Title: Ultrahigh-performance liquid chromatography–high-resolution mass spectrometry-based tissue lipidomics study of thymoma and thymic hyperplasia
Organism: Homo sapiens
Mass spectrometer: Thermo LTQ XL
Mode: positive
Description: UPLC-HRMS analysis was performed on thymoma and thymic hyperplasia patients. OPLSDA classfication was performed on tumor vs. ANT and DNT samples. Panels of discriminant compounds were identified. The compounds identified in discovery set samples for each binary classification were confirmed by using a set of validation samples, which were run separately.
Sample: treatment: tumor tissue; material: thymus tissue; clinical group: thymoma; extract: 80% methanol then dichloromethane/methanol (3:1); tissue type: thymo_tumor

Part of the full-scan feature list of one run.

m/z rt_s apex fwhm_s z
900.802 1019 2.6e7 8 1
848.772 1019 1.2e7 8 1
100.090 1019 1.6e6 8 -
100.202 1019 9.8e5 4 -
100.314 1019 4.7e5 7 -
796.738 1019 3.0e5 11 1
874.787 1020 4.7e7 7 1
930.836 1020 2.1e5 12 1
121.122 1022 8.1e5 9 -
926.816 1023 2.0e6 11 1
928.830 1023 1.7e6 13 1
904.820 1023 3.9e5 11 1
121.122 1024 8.4e5 4 -
100.202 1024 6.4e5 4 -
952.832 1026 7.1e5 6 1
862.787 1027 1.4e6 7 1
914.815 1027 1.8e5 7 1
888.802 1028 1.4e6 6 1
836.771 1028 9.4e5 8 1
102.127 1028 5.3e5 6 -
810.754 1028 3.4e5 8 1
916.830 1028 2.3e5 6 1
132.101 1028 1.9e5 57 -
102.127 1031 5.3e5 7 -
102.127 1033 5.1e5 10 -
100.538 1033 1.9e5 3 -
526.291 1033 1.6e5 6 1
876.803 1036 3.0e7 7 1
928.831 1036 1.7e6 8 1
100.314 1036 1.0e6 3 3
902.817 1036 1.7e7 7 1
850.787 1036 8.2e6 6 1
930.846 1036 1.6e6 11 1
100.538 1036 3.4e5 7 -
100.314 1037 1.0e6 8 -
121.122 1037 8.8e5 9 -
824.770 1038 6.9e5 8 1
100.426 1038 5.7e5 4 -
881.753 1038 1.3e5 10 -
502.291 1040 1.2e6 6 1
103.111 1040 1.7e5 23 -
121.122 1041 8.5e5 5 -
102.127 1041 5.3e5 5 -
724.526 1041 4.4e5 5 1
118.086 1042 1.8e5 14 -
890.817 1044 7.3e5 7 1
102.127 1044 5.8e5 5 -
864.802 1044 4.9e5 9 1
838.785 1044 1.4e5 10 1
918.846 1045 1.4e5 7 1
121.122 1047 6.9e5 3 -
102.127 1049 6.3e5 9 -
100.538 1050 1.7e5 3 -
530.322 1050 1.7e5 6 1
930.848 1050 1.1e6 8 1
100.650 1050 1.7e5 4 -
958.877 1050 1.4e5 7 1
904.833 1052 5.9e6 8 1
932.862 1052 1.4e6 8 1
878.818 1053 4.0e6 7 1
121.122 1054 8.2e5 10 -
853.804 1054 2.8e5 7 1
132.101 1054 1.8e5 12 -
118.086 1054 1.8e5 16 -
103.111 1054 1.6e5 12 -
174.160 1054 1.3e5 200 -
502.291 1055 6.7e5 8 1
102.127 1055 6.1e5 3 -
752.558 1055 3.2e5 7 1
102.127 1056 5.7e5 5 -
121.122 1057 7.7e5 7 -
102.127 1059 6.5e5 5 -
103.111 1061 1.7e5 11 -
118.086 1063 1.8e5 12 -
121.122 1064 7.7e5 12 -
102.127 1065 6.5e5 15 -
932.863 1067 2.2e5 7 1
906.848 1068 8.1e5 7 1
934.878 1068 2.5e5 7 1
881.835 1069 1.4e5 7 1
121.122 1070 7.6e5 6 -
102.127 1072 6.6e5 6 -
121.122 1074 6.5e5 3 -
102.127 1075 6.8e5 4 -
